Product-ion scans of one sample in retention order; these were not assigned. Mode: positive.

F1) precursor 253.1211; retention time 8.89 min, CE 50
52.725(29%), 56.191(29%), 253.122(100%)

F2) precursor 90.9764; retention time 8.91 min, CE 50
41.282(96%), 45.299(100%), 49.961(91%), 66.469(100%), 77.706(100%)

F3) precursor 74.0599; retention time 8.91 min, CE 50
46.065(100%)

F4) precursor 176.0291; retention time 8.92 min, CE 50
41.183(19%), 53.626(19%), 62.802(25%), 63.526(23%), 86.993(25%), 134.019(100%)

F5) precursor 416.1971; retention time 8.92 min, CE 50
136.048(100%), 172.053(73%), 240.762(70%), 351.743(86%)

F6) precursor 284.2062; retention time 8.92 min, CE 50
62.902(91%), 75.089(88%), 132.939(100%), 152.105(88%)

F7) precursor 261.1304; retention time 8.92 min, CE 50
55.440(25%), 71.489(21%), 84.045(76%), 86.097(100%), 261.132(80%)

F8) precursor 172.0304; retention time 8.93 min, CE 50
40.961(100%), 67.054(48%), 100.029(21%), 109.102(37%)

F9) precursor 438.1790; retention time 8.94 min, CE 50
89.060(30%), 89.969(25%), 93.014(24%), 171.109(23%), 176.041(100%), 295.966(27%)

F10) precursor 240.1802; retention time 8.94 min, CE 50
51.611(100%), 58.337(92%), 62.615(94%), 65.969(98%), 69.302(97%), 82.801(88%), 95.054(92%), 114.184(93%), 140.409(98%)

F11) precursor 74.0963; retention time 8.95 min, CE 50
46.065(10%), 74.096(100%)

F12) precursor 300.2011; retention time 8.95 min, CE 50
67.423(91%), 104.391(85%), 114.656(100%), 210.442(96%), 217.099(91%)

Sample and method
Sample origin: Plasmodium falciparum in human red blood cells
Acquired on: Thermo Orbitrap Exploris 240
Sample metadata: strain: PfD7-GFP; health: infected; material: red blood cells; dose: 41 µM; time: 8 h; chromatography: HILIC; Atlantis Premier BEH Z-HILIC (100 x 2.1mm, 1.7um)
Study: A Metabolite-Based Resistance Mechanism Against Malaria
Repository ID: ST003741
